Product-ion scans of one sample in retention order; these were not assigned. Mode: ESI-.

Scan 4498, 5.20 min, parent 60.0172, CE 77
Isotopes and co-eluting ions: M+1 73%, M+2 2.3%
60.0173 100

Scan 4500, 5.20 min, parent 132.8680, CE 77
41.3126 1
41.6366 1
43.6517 1
45.7462 1
50.2013 1
97.9699 1
128.3425 1
132.8681 100

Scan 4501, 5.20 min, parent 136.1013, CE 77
41.3912 2
45.1540 2
49.1443 2
61.3583 2
136.1012 100

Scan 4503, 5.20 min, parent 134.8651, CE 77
94.0198 2
134.8655 100

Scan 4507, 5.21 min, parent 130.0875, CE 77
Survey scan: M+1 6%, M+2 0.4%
84.0820 1
130.0876 100

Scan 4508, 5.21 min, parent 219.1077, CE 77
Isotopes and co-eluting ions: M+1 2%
59.0141 4
137.1047 100

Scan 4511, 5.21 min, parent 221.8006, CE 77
61.9885 98
123.9021 100
217.7968 7

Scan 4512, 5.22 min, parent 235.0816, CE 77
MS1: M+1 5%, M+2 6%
59.0140 70
88.1008 8
137.1048 100
177.0928 8

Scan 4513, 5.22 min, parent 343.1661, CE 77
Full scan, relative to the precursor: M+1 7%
58.7786 27
79.2271 27
93.8075 29
125.8697 34
137.1050 100
138.7019 27
244.0412 29

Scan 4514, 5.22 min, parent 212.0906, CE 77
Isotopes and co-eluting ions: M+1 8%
61.9885 7
87.0761 6
130.0875 100
144.8264 4
145.9886 5

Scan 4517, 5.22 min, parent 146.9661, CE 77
45.9935 4
61.9885 100

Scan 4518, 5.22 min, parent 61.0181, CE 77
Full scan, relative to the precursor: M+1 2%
61.0182 100

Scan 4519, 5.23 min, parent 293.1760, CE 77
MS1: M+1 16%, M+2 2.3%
61.9884 3
71.0140 5
192.1159 8
193.1591 5
220.1472 46
221.1550 100
221.1825 5
236.1056 73
236.1337 4
293.1799 4

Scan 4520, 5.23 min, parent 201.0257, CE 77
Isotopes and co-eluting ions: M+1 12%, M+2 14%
59.0139 100
61.9886 4
157.0365 6
201.0256 6

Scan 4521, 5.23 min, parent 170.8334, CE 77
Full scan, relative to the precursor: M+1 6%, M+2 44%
64.9027 8
154.0692 16
170.8334 100

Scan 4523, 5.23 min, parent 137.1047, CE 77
46.0016 1
90.0958 1
137.1048 100

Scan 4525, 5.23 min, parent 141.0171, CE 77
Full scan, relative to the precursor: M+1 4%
59.0139 100

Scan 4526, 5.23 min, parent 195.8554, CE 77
45.9936 5
61.9885 100
68.1853 4
166.0521 4
179.7432 4

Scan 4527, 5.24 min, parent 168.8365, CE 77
44.7950 12
46.7341 16
95.6634 14
106.2806 15
168.8368 100

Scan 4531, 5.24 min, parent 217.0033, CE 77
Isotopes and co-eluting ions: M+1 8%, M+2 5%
59.0139 100
116.9356 10
174.9929 36
179.9288 9

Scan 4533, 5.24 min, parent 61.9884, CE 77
45.9935 6
61.9885 100

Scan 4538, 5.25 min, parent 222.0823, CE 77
61.9885 100
79.0041 5
123.9023 78

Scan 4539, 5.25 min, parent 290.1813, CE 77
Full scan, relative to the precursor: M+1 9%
61.4315 10
68.0361 11
87.8344 10
95.4112 14
130.0874 100
137.1049 87

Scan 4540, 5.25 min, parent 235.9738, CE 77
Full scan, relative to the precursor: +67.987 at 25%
59.0139 100
59.9588 10
84.9962 10
192.1165 11
218.0929 10

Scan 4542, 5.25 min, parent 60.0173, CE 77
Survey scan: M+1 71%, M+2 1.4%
60.0173 100

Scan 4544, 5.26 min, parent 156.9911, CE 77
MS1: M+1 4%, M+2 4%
59.0140 100
84.8863 8
112.9223 11

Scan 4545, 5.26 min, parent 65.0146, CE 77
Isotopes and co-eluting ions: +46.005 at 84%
64.0069 4
65.0146 100

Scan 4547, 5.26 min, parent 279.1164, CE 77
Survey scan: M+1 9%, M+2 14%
51.0062 8
55.0320 9
59.0138 14
137.1048 100
169.0362 8
279.1181 14

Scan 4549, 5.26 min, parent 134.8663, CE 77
44.4738 2
52.8689 1
102.6999 1
134.8656 100

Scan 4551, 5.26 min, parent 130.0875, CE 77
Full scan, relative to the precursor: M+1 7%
84.0820 1
130.0876 100

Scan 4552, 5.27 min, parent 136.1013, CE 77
46.1797 2
120.1787 2
126.9940 2
136.1013 100

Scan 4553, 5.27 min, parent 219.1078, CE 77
59.0141 6
137.1047 100

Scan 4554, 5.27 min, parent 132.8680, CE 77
60.1787 2
61.9306 1
72.4063 1
105.0235 2
107.5819 1
132.8681 100

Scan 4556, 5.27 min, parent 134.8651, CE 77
40.4802 1
41.8414 2
61.3618 1
84.6725 1
111.5156 2
134.8656 100

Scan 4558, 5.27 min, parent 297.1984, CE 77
84.0292 4
97.1093 5
137.1046 100
192.9859 5
236.9920 6
276.2381 5

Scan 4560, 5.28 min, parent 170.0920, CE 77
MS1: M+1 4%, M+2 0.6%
72.0093 47
97.0758 7
109.0757 6
153.0655 100
170.0922 75

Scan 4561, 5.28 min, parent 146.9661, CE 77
45.9936 3
61.9885 100

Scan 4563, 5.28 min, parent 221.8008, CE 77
61.9885 100
74.9306 5
123.9024 70
221.8011 14

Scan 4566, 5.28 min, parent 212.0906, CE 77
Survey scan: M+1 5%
61.9886 9
61.9982 6
130.0874 100
170.0792 6

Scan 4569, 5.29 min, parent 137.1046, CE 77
46.0016 1
90.0957 1
137.1048 100

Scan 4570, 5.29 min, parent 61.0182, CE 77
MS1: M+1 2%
61.0181 100

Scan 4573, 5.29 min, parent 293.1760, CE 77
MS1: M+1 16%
71.0141 9
192.1161 8
193.1602 5
220.1471 64
221.1548 100
236.1055 64

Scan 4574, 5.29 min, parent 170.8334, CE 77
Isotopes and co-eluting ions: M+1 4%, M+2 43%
154.0695 11
170.8335 100

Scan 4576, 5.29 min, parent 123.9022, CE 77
60.1491 6
64.2742 6
88.8962 5
123.9024 100

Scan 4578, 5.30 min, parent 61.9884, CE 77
45.9935 7
61.9885 100

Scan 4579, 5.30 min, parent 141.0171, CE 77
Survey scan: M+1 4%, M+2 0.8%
59.0139 100

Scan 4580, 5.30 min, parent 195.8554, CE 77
45.9935 4
61.9885 100

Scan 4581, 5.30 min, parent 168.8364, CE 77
47.5448 12
50.8490 11
77.6717 10
122.6083 12
139.8106 12
156.2533 12
168.8366 100

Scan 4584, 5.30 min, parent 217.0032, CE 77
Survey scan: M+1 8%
50.9841 8
55.8852 7
58.6970 7
59.0139 100
83.4471 7
131.4423 8
174.9936 19

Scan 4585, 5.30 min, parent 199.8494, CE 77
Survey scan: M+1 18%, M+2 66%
61.9885 100
62.7014 3
100.5249 4
161.2608 4
196.6214 3

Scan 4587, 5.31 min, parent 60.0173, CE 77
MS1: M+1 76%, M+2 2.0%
60.0173 100

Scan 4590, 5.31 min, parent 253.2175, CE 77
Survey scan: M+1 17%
209.1553 19
253.2172 100

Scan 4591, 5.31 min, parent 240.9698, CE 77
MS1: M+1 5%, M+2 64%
59.0139 100
78.0926 5
85.9227 5

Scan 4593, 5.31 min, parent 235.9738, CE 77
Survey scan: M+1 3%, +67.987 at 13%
54.0503 8
59.0140 100
75.9277 8
76.0987 7

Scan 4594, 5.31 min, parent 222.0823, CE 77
61.9885 100
123.9023 89

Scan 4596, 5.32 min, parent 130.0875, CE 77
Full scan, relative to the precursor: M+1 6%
84.0819 1
130.0876 100

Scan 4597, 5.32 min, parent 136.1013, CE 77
55.0604 4
84.5628 3
107.9332 3
136.1012 100

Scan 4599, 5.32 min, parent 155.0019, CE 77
46.8623 80
51.6599 64
55.7955 65
84.6350 83
106.0256 100

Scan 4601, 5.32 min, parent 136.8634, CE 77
46.0015 15
88.0803 15
90.0959 21
136.8631 100

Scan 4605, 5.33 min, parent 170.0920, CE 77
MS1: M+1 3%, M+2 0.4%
72.0092 41
97.0758 8
109.0755 4
153.0655 100
170.0920 70

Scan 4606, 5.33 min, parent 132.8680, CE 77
41.3886 1
52.5881 1
54.3653 1
60.2435 1
65.4285 1
68.1960 1
132.8681 100

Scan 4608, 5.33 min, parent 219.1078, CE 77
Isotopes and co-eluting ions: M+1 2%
59.0141 5
96.3788 4
137.1048 100

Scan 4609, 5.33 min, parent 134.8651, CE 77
89.1172 1
130.9004 1
134.8656 100

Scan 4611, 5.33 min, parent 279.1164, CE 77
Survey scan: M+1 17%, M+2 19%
59.0140 32
137.1048 100
248.8136 13
279.1189 16

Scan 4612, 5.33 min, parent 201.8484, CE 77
45.6550 7
46.6820 7
51.4841 8
51.6286 8
59.0139 74
59.0173 10
60.5782 6
61.9885 100

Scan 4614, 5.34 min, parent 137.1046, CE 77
46.0017 1
90.0958 1
137.1047 100

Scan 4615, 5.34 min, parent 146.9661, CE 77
45.9935 4
61.9884 100

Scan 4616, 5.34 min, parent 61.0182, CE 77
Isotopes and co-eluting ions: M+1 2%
55.9374 1
61.0181 100

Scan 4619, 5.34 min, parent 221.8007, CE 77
54.0544 7
61.9885 79
85.0292 7
123.9022 100
221.8001 11

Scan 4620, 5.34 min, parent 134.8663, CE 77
49.0622 1
60.0271 1
94.9426 1
125.9752 1
134.8656 100

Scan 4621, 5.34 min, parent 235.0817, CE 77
54.9777 11
59.0140 100
131.9731 12
137.1047 91

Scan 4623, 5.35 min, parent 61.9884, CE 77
45.9935 6
61.9885 100

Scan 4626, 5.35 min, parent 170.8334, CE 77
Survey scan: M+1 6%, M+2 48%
70.0846 7
124.1420 8
170.8335 100

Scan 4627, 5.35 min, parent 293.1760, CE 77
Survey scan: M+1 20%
71.0141 8
192.1164 8
220.1471 49
221.1548 100
236.1058 58
260.2046 5

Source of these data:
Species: Escherichia coli
Mass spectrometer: Thermo Orbitrap Exploris 240
Preparation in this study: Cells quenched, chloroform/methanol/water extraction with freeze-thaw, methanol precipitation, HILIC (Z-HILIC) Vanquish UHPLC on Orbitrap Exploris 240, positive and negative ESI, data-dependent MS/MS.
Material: bacterial cell pellet
Dose: 4x MIC
Time: 0 h
Strain: clinical isolate
Study: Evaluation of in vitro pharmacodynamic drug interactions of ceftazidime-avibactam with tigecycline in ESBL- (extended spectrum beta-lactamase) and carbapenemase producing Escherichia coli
